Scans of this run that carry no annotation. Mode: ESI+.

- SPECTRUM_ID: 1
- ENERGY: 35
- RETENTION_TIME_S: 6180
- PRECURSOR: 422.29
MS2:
405.160, 13
404.348, 73
394.463, 12
391.176, 100
386.838, 7
375.402, 13
373.687, 12
372.974, 55
363.183, 8
361.431, 8
357.151, 29
355.213, 28
339.348, 15
337.335, 46
325.017, 8
319.279, 12
275.230, 8
269.156, 8
265.163, 13
263.255, 9
229.132, 21
223.149, 9
221.108, 19
219.235, 7
209.139, 13
169.102, 19
146.906, 14
140.893, 6

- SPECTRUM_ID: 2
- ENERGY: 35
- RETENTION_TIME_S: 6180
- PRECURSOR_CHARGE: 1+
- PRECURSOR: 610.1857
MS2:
595.213, 30
593.822, 28
581.216, 9
580.291, 8
579.058, 3
567.081, 7
566.143, 4
562.433, 16
544.902, 4
522.183, 4
515.264, 4
491.132, 4
463.103, 3
416.135, 7
402.795, 4
372.084, 5
371.100, 6
357.086, 86
356.089, 89
355.069, 100
341.201, 3
287.094, 3
283.082, 12
282.180, 11
280.988, 9
269.196, 10
268.124, 10
267.022, 12

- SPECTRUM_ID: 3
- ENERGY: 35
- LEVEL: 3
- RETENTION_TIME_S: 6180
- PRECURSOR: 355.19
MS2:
339.125, 10
307.912, 5
284.992, 19
267.101, 100

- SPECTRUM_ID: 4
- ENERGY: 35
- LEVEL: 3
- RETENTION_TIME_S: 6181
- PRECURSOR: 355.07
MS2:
339.270, 16
308.072, 4
284.914, 13
267.020, 100

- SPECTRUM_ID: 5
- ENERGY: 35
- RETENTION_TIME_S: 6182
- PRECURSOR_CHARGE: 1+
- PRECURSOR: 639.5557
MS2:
622.462, 10
621.591, 98
620.904, 38
611.764, 10
608.675, 19
608.026, 17
603.471, 11
590.552, 13
580.445, 9
569.324, 7
563.134, 5
429.210, 8
427.448, 5
407.019, 44
390.359, 10
389.169, 100
387.174, 10
385.203, 5
371.284, 40
369.271, 41
363.141, 5
359.097, 6
319.130, 6
311.372, 7
304.215, 7
300.895, 6
275.279, 8
233.227, 6

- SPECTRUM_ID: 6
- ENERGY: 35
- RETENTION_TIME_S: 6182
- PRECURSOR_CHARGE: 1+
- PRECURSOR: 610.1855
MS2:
593.463, 5
592.660, 4
575.413, 3
547.408, 3
543.385, 3
416.199, 3
414.933, 2
371.089, 6
356.134, 29
355.105, 100
331.392, 3
280.991, 10
267.097, 14
222.148, 3
221.027, 6
191.211, 2

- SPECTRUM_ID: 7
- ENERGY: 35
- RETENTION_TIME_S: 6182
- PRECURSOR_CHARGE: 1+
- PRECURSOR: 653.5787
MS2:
637.308, 63
636.389, 94
623.441, 18
618.398, 12
609.056, 10
605.382, 100
596.781, 16
591.342, 9
573.481, 11
569.647, 10
568.636, 9
565.992, 21
563.436, 16
547.149, 9
516.968, 12
426.380, 8
406.905, 10
401.123, 23
398.485, 8
390.373, 9
389.242, 27
384.449, 19
383.317, 72
354.887, 17
319.294, 15
250.217, 9
242.984, 9
219.149, 9

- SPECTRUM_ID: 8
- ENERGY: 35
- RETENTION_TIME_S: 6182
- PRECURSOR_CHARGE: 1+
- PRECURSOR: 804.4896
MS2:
787.271, 100
785.754, 16
773.741, 5
757.810, 16
745.891, 5
743.619, 9
718.083, 4
712.056, 9
699.633, 15
693.382, 5
686.795, 4
683.276, 23
665.386, 7
655.420, 10
645.794, 4
613.592, 4
606.483, 9
595.526, 6
593.423, 5
588.553, 4
577.377, 5
575.083, 7
527.468, 19
516.490, 6
501.398, 4
440.879, 5
401.063, 11
329.222, 5

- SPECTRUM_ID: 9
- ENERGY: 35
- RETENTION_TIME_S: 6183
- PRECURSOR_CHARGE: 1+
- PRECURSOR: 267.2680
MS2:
249.230, 100
231.183, 3
223.108, 3
211.131, 3
203.250, 3
195.056, 3
193.132, 6
185.094, 8
179.030, 4
171.134, 3
165.065, 19
161.055, 3
152.907, 8
151.061, 13
138.939, 2
136.999, 9
125.041, 4
123.090, 12
121.069, 3
111.130, 9
109.033, 15
97.043, 14
95.056, 15
83.049, 6

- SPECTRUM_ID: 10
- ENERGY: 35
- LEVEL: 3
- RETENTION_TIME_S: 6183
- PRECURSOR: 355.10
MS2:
307.955, 2
284.922, 12
267.069, 100

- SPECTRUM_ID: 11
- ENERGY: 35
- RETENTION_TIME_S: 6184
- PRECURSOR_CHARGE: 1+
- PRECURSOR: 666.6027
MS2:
648.686, 100
646.951, 29
635.391, 61
620.693, 21
617.621, 60
599.618, 19
598.807, 35
594.704, 21
585.146, 55
581.059, 84
568.737, 28
564.221, 34
558.951, 47
528.770, 17
521.722, 12
468.032, 45
440.006, 18
425.381, 12
421.343, 86
412.359, 10
311.221, 34
244.914, 37

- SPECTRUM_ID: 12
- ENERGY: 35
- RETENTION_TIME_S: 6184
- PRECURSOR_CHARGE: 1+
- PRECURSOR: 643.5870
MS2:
626.548, 9
625.898, 100
624.665, 16
612.264, 55
606.982, 14
585.201, 30
583.805, 6
580.416, 11
569.921, 14
565.523, 23
562.099, 7
557.924, 11
550.530, 13
539.169, 5
520.787, 10
491.282, 10
434.368, 30
433.148, 21
405.354, 9
401.382, 12
397.998, 8
390.145, 6
372.347, 5
355.013, 9
329.102, 7
294.847, 16
260.075, 15
215.263, 18

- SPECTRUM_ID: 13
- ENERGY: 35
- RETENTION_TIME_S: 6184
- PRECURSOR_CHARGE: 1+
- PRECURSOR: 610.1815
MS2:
593.219, 7
592.411, 6
578.281, 3
576.793, 4
561.437, 7
371.995, 4
371.034, 6
356.097, 25
355.111, 100
284.890, 3
282.120, 6
281.085, 10
268.223, 4
267.043, 11
221.136, 4

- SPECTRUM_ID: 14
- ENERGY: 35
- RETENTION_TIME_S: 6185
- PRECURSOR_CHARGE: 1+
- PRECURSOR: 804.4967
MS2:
787.860, 3
787.234, 100
785.598, 7
768.573, 6
754.833, 4
743.627, 7
742.135, 3
716.243, 4
710.817, 3
700.371, 4
682.875, 8
681.295, 5
655.296, 3
651.797, 3
639.457, 3
637.475, 3
593.515, 3
527.393, 6
501.606, 3
463.444, 5
456.877, 4
417.050, 9
401.258, 7
373.063, 6
335.899, 3
327.248, 8
308.205, 5
267.333, 3

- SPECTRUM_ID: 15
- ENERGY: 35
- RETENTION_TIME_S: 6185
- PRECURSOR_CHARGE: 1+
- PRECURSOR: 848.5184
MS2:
831.956, 7
831.202, 100
829.728, 17
816.512, 18
767.626, 9
764.974, 8
760.638, 4
747.975, 13
744.353, 5
741.676, 5
734.902, 5
727.225, 5
699.497, 7
684.629, 5
675.642, 11
629.694, 5
593.256, 5
577.793, 6
567.347, 6
539.567, 4
507.555, 4
505.038, 8
473.111, 4
445.666, 7
419.066, 5
373.248, 13
354.961, 9
265.127, 6

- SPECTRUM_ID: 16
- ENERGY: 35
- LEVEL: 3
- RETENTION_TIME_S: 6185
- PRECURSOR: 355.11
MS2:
338.963, 4
307.882, 2
285.003, 14
267.086, 100

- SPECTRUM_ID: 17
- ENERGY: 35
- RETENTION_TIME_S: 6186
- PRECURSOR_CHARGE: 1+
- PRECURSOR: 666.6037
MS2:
648.620, 84
647.795, 100
646.970, 32
635.214, 79
625.774, 48
623.458, 14
621.805, 15
620.499, 22
617.604, 70
616.936, 61
613.388, 36
606.805, 23
600.478, 19
599.648, 91
596.545, 33
592.344, 39
564.294, 15
553.114, 14
536.651, 16
506.316, 17
493.068, 16
468.123, 18
457.091, 23
403.047, 30
380.251, 16
311.221, 16
286.857, 14
254.931, 25

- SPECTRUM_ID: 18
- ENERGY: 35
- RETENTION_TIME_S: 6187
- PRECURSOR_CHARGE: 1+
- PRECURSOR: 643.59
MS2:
626.780, 16
626.163, 100
625.261, 86
612.343, 62
608.970, 9
594.564, 20
582.547, 9
580.405, 9
573.443, 11
565.296, 14
510.885, 11
508.269, 10
507.329, 18
500.335, 15
499.335, 10
484.795, 9
438.109, 8
431.721, 11
423.459, 8
416.971, 12
389.287, 15
371.959, 31
371.090, 19
355.252, 13
351.363, 11
297.199, 15
287.081, 10
263.008, 23

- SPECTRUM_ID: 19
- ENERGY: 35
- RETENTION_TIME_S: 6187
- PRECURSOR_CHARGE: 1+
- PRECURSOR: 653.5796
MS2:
635.665, 100
611.484, 14
604.694, 14
603.614, 7
586.047, 12
580.699, 17
561.423, 11
544.547, 6
479.424, 20
471.475, 16
467.484, 6
465.101, 9
455.116, 11
453.327, 21
445.891, 6
443.217, 7
419.340, 11
383.393, 82
371.295, 13
367.042, 6
355.400, 36
323.149, 11
299.343, 18
268.867, 10
241.130, 8
214.970, 23
202.986, 6
187.069, 7

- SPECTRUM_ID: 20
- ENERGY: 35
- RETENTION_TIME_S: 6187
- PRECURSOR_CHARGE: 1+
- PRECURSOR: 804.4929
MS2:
787.425, 100
785.975, 10
773.581, 4
768.826, 5
760.684, 6
743.252, 12
718.375, 5
700.219, 6
699.066, 10
683.292, 15
654.867, 4
629.480, 4
615.649, 4
593.514, 3
591.399, 5
590.190, 5
563.450, 3
532.921, 3
527.361, 17
501.458, 13
484.987, 4
467.327, 3
421.177, 3
417.077, 5
373.298, 11
356.867, 5
327.302, 9
313.322, 6

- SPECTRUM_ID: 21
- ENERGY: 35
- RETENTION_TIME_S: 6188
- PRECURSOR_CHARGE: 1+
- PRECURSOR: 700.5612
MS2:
683.804, 11
683.099, 100
669.264, 19
665.478, 14
655.369, 9
651.988, 25
643.798, 20
636.950, 8
633.033, 18
620.075, 8
569.054, 5
555.763, 3
553.803, 24
524.619, 27
504.609, 8
490.761, 6
479.405, 9
449.273, 8
433.368, 6
432.392, 3
384.353, 17
292.791, 3
286.917, 11
269.306, 3
267.140, 10
265.124, 7
242.969, 2

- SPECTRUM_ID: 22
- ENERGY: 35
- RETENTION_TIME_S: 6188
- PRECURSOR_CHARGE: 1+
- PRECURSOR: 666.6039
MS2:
648.597, 58
647.703, 45
635.359, 23
631.408, 26
621.068, 11
617.417, 100
616.591, 29
606.102, 14
599.207, 10
593.111, 15
585.834, 13
581.538, 15
568.413, 8
565.889, 13
562.260, 30
547.221, 16
543.229, 12
539.726, 12
512.920, 7
495.299, 16
465.515, 10
429.479, 24
404.328, 10
395.166, 7
391.355, 7
374.307, 7
276.904, 28
255.146, 18

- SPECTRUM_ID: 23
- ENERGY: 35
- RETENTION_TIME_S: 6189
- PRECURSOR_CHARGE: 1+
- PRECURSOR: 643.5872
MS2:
626.934, 50
626.047, 100
612.415, 33
611.684, 26
607.261, 54
585.705, 45
507.891, 28
487.188, 79
463.258, 24
447.364, 27
441.178, 20
371.841, 79

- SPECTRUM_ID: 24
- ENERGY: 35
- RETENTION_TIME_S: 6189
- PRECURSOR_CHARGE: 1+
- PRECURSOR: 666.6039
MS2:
649.863, 92
648.843, 100
631.240, 19
625.414, 60
623.685, 24
618.328, 87
617.718, 23
603.691, 15
600.585, 41
597.520, 24
593.607, 18
583.202, 26
582.544, 39
579.439, 28
543.346, 45
537.301, 31
530.625, 17
505.187, 22
499.482, 26
496.290, 15
478.926, 30
455.371, 17
399.259, 21
397.305, 29
389.410, 34
388.787, 19
311.143, 17
304.225, 23

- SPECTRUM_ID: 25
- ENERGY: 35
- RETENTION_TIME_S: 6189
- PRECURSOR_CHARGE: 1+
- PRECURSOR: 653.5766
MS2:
636.172, 13
635.420, 100
617.930, 6
612.214, 5
607.387, 18
604.410, 31
595.415, 8
586.351, 7
579.413, 6
543.602, 14
514.669, 5
485.841, 11
471.365, 17
442.989, 5
439.365, 8
401.367, 11
384.211, 9
383.342, 39
380.991, 11
371.100, 18
356.403, 4
323.248, 26
295.137, 8
258.160, 7
247.263, 11
219.097, 38
204.934, 10
201.211, 9

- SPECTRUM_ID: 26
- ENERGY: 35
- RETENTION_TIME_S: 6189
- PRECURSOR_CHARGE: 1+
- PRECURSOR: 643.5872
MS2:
627.398, 66
626.353, 100
613.093, 15
595.237, 17
591.237, 15
584.124, 9
577.280, 34
562.645, 34
528.506, 9
523.124, 26
521.321, 10
516.294, 54
502.145, 11
483.287, 28
481.660, 46
477.682, 9
477.043, 13
461.246, 16
428.916, 10
419.332, 17
417.266, 24
389.236, 46
388.434, 15
379.457, 27
331.264, 15
312.770, 9
304.948, 11
293.190, 9

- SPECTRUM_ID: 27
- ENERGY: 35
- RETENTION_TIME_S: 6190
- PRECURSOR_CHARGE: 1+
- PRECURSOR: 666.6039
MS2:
650.214, 33
649.339, 100
639.401, 22
636.341, 38
635.243, 11
625.473, 27
621.485, 25
617.366, 10
609.341, 25
600.162, 23
596.323, 12
535.693, 15
534.468, 51
468.564, 26
441.170, 12
415.426, 9
329.274, 13
326.255, 38
287.136, 18

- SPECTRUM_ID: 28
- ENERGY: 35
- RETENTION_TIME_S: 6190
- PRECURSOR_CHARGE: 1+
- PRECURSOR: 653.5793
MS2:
637.161, 11
635.768, 100
622.513, 17
621.769, 21
617.745, 15
604.658, 14
599.585, 5
586.545, 8
585.780, 7
583.497, 10
579.514, 16
564.799, 6
551.532, 8
550.886, 7
515.559, 7
487.410, 11
485.388, 9
476.528, 6
471.334, 8
416.471, 8
401.257, 7
389.263, 13
383.301, 55
284.929, 7
229.044, 9
219.054, 8
201.013, 11
191.002, 7

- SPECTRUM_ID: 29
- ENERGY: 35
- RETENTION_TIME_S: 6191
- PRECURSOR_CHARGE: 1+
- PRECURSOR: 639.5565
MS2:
623.733, 30
622.582, 54
611.526, 32
605.247, 17
595.209, 62
591.261, 63
577.606, 14
573.460, 74
563.501, 40
559.298, 60
552.774, 12
551.515, 19
549.518, 21
541.758, 27
519.108, 13
503.294, 21
442.987, 18
429.458, 20
406.896, 21
390.269, 25
389.358, 93
387.108, 34
370.157, 100
369.362, 98
343.011, 16
319.162, 27
301.248, 13
299.322, 32

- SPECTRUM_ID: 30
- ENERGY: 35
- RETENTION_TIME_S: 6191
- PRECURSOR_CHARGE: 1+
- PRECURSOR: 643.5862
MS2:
627.194, 100
626.156, 16
613.158, 15
609.336, 7
595.366, 14
594.046, 3
590.788, 3
586.414, 4
581.318, 5
577.333, 12
563.388, 3
559.639, 3
543.518, 3
523.003, 18
514.598, 3
500.690, 10
494.313, 9
483.231, 5
469.867, 4
467.523, 6
430.898, 3
394.358, 6
386.265, 3
357.144, 3
325.216, 6
312.334, 3
305.302, 5
186.955, 3

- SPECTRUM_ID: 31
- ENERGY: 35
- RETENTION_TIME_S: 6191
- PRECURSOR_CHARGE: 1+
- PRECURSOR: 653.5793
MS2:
637.392, 54
636.510, 100
623.343, 35
606.015, 14
605.223, 68
587.326, 34
573.497, 13
549.486, 12
519.368, 8
481.471, 7
401.358, 30
390.302, 12
389.322, 7
384.449, 20
383.214, 50
375.122, 8
370.147, 7
369.216, 7
355.136, 14
344.300, 10
332.117, 7
329.290, 8
319.166, 7
299.119, 12
265.259, 18
233.183, 17
219.098, 19
204.967, 16

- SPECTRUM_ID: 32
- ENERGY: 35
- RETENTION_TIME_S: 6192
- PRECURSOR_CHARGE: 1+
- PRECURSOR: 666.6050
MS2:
658.523, 10
650.552, 29
649.534, 100
636.383, 60
625.902, 17
623.190, 25
621.550, 13
618.695, 23
617.525, 32
607.383, 30
604.590, 17
600.410, 48
597.185, 20
583.656, 19
576.584, 10
571.189, 9
565.537, 17
554.943, 13
551.705, 13
542.498, 9
541.414, 11
430.434, 15
417.359, 23
365.207, 16
347.338, 12
317.099, 10
307.161, 13
271.034, 10

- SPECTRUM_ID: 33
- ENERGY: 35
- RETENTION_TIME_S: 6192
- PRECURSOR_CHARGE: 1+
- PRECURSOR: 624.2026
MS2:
606.805, 20
605.492, 43
589.427, 21
577.634, 16
575.467, 100
574.301, 64
567.301, 66
565.380, 15
561.462, 16
557.291, 31
554.139, 50
553.215, 21
548.285, 22
543.754, 50
539.423, 15
535.366, 17
519.852, 40
511.278, 14
491.415, 36
415.411, 12
393.323, 21
385.354, 36
380.352, 43
355.162, 37
354.106, 39
294.321, 55
266.774, 17
257.072, 39

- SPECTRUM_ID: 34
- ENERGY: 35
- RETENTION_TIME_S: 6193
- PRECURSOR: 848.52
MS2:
831.431, 100
829.596, 10
817.631, 7
816.987, 6
802.500, 4
799.725, 5
798.854, 8
787.142, 3
781.845, 3
769.371, 5
760.205, 2
754.769, 3
725.323, 4
715.373, 3
699.063, 4
689.421, 3
661.762, 3
646.422, 4
624.655, 3
551.147, 4
549.409, 7
533.442, 2
492.480, 3
447.296, 5
419.285, 7
360.435, 4
327.149, 7
265.195, 5

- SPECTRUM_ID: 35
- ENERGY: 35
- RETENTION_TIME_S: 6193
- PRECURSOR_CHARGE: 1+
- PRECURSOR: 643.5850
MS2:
627.353, 100
626.312, 68
613.396, 14
595.541, 36
593.599, 7
581.479, 9
577.481, 16
568.009, 19
550.245, 12
523.134, 25
519.073, 8
505.177, 10
481.566, 9
471.806, 13
470.492, 12
469.277, 9
459.559, 9
457.334, 14
447.682, 20
437.083, 12
411.220, 21
361.300, 19
355.173, 10
335.237, 7
301.308, 9
289.120, 8
267.246, 18
205.032, 8

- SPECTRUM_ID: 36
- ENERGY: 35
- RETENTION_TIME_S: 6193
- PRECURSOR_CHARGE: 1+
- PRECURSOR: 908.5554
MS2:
891.288, 100
889.778, 8
877.493, 10
876.524, 8
847.552, 10
845.264, 3
803.276, 4
787.296, 49
767.526, 4
758.598, 3
737.232, 3
697.293, 5
691.095, 11
683.368, 10
667.552, 7
594.232, 5
571.766, 4
551.296, 3
546.034, 3
505.025, 3
477.300, 10
419.437, 5
401.449, 3
397.256, 5
373.103, 7
353.329, 4
328.997, 6
309.241, 3

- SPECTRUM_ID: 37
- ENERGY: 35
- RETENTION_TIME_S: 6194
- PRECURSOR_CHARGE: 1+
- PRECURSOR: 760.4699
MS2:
743.258, 100
729.439, 4
728.652, 5
724.248, 3
715.317, 3
699.040, 9
690.738, 2
647.463, 2
639.307, 13
637.198, 3
611.192, 3
609.264, 3
594.656, 5
537.329, 3
522.497, 2
516.377, 4
515.515, 4
511.376, 2
507.179, 8
500.363, 4
459.532, 2
417.183, 6
396.992, 3
373.299, 2
249.234, 3

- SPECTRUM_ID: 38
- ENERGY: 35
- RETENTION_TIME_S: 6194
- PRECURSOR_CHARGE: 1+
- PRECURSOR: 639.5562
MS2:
623.441, 21
622.320, 100
612.482, 15
609.312, 13
608.609, 15
598.948, 13
597.834, 17
591.277, 57
578.796, 11
573.295, 20
570.452, 21
533.419, 10
531.404, 11
505.413, 8
493.160, 6
487.376, 9
447.768, 9
407.660, 12
390.332, 24
389.172, 22
387.386, 12
372.684, 6
370.311, 7
365.425, 9
351.134, 10
298.118, 9
287.319, 13
281.952, 9

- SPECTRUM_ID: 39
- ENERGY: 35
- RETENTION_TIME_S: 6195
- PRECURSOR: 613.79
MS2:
596.420, 43
595.513, 100
583.306, 16
582.316, 52
579.799, 36
577.389, 16
567.862, 32
564.407, 17
563.807, 18
543.322, 12
514.541, 14
511.684, 22
507.651, 18
504.580, 17
494.236, 11
465.346, 28
430.386, 11
401.174, 33
375.237, 16
359.167, 26
358.208, 69
357.122, 90
356.082, 53
355.062, 45
345.034, 18
288.114, 11
270.288, 17
269.179, 30

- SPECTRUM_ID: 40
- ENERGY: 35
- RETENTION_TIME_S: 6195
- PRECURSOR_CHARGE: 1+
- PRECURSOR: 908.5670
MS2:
891.280, 100
872.834, 9
858.193, 4
822.713, 5
803.980, 2
787.372, 40
766.922, 3
672.551, 2
549.413, 3
477.543, 9
445.358, 9
406.848, 5
379.175, 3
353.373, 8
265.245, 4

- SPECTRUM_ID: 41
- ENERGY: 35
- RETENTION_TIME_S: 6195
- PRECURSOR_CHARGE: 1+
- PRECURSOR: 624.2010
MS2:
607.628, 16
606.684, 21
605.459, 30
593.478, 18
581.477, 21
578.122, 14
575.628, 26
574.677, 100
567.087, 18
563.660, 22
557.591, 33
556.211, 38
547.461, 44
543.488, 34
527.457, 15
525.372, 35
506.662, 30
493.914, 32
491.146, 40
489.487, 15
405.440, 16
401.353, 46
375.396, 17
371.776, 33
368.446, 25
358.758, 33
335.369, 44
289.073, 14

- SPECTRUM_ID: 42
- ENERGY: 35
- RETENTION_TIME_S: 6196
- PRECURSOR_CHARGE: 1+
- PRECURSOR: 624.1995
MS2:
607.305, 8
606.575, 19
605.387, 100
593.419, 24
592.534, 32
587.908, 13
579.295, 9
577.803, 11
575.416, 20
564.099, 12
562.780, 25
559.545, 11
557.505, 24
553.258, 61
549.545, 10
543.512, 20
537.389, 12
533.553, 9
531.564, 9
483.306, 9
477.394, 26
456.795, 10
447.074, 9
444.705, 8
419.016, 14
325.366, 14
295.130, 11
239.092, 9

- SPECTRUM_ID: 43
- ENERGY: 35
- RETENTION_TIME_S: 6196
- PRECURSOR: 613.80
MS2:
597.633, 11
596.467, 100
595.369, 30
582.331, 54
580.144, 53
577.333, 41
569.679, 15
564.610, 19
557.481, 19
554.499, 53
543.065, 13
539.473, 18
536.605, 12
504.230, 18
497.587, 23
494.522, 12
492.937, 17
479.033, 19
460.217, 13
448.107, 19
375.690, 17
375.041, 15
359.019, 29
358.046, 67
357.141, 41
356.060, 32
263.930, 11
201.236, 14

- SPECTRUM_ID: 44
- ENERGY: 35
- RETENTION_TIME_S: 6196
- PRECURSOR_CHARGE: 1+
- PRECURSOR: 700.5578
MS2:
683.465, 100
655.115, 9
651.504, 30
633.223, 40
630.599, 8
612.142, 5
602.728, 19
593.973, 5
565.224, 9
550.828, 5
526.361, 5
525.313, 4
517.403, 11
512.312, 6
501.039, 4
497.157, 7
433.251, 19
419.212, 10
400.760, 4
391.212, 17
385.356, 6
372.381, 22
371.315, 14
365.116, 8
343.078, 5
287.013, 76
266.986, 4
265.052, 10

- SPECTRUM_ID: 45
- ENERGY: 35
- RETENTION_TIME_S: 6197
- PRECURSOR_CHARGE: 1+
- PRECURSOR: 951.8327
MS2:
937.642, 100
936.555, 94
935.906, 46
852.244, 5
832.299, 24
797.204, 14
786.004, 11
751.293, 8
744.354, 10
728.338, 24
727.215, 17
720.484, 11
668.662, 9
616.179, 9
523.370, 22
508.471, 5
505.975, 14
435.806, 8
409.720, 18
354.380, 7
329.203, 8

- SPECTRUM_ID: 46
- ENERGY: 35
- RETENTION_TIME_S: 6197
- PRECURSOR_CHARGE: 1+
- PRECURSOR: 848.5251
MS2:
832.685, 5
831.502, 100
830.800, 32
829.842, 5
802.819, 5
798.978, 7
787.346, 7
785.192, 5
763.747, 6
744.108, 5
743.277, 15
727.343, 10
723.776, 7
719.434, 7
659.592, 17
637.209, 23
600.495, 6
595.098, 8
593.707, 8
593.081, 7
569.871, 5
565.606, 6
549.368, 6
417.132, 14
373.137, 28
353.372, 5
322.997, 5
318.865, 6

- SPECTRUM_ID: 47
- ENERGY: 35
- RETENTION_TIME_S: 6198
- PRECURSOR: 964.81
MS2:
949.426, 72
918.450, 27
896.568, 67
769.640, 37
728.246, 100
661.351, 40
547.633, 48
513.400, 41

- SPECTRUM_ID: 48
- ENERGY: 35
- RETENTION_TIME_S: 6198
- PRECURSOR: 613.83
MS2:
597.018, 16
596.281, 89
595.530, 44
583.060, 18
582.179, 70
581.174, 12
580.529, 15
579.747, 15
577.968, 9
577.174, 16
538.509, 10
521.984, 8
518.455, 23
509.608, 14
493.395, 16
479.106, 32
404.707, 12
384.175, 17
375.241, 29
374.264, 9
359.251, 18
358.216, 91
357.154, 100
356.383, 52
354.679, 9
345.690, 10
281.281, 14
269.042, 17

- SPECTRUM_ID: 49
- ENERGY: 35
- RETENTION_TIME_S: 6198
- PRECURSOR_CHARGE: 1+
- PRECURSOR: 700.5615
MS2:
683.393, 100
669.203, 36
655.472, 16
651.718, 15
651.056, 11
644.269, 23
633.383, 9
601.458, 10
597.637, 14
596.315, 11
589.248, 4
586.715, 7
551.442, 13
526.162, 8
525.477, 5
499.385, 13
497.533, 5
447.133, 9
439.464, 4
433.279, 13
423.807, 5
416.372, 7
341.010, 6
340.147, 6
290.742, 7
287.254, 11
275.002, 17
264.937, 10

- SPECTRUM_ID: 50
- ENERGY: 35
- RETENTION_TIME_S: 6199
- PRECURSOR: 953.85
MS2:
937.902, 32
937.204, 43
936.285, 100
925.698, 13
886.882, 8
832.511, 25
831.042, 13
788.715, 40
742.802, 16
699.799, 19
697.969, 7
673.742, 6
658.746, 25
615.243, 26
477.049, 8
435.345, 12
433.024, 11
431.265, 8
428.941, 19
374.073, 33

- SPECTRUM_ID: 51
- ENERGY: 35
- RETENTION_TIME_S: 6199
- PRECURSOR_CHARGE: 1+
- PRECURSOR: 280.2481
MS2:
263.203, 6
262.214, 3
249.034, 100
245.305, 2

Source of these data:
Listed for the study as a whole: food metagenome, blank sample
Acquired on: LTQ-FT (Thermo Fisher Scientific)
Sample: organism: food metagenome; food: Lactic acid bacteria beverages
Data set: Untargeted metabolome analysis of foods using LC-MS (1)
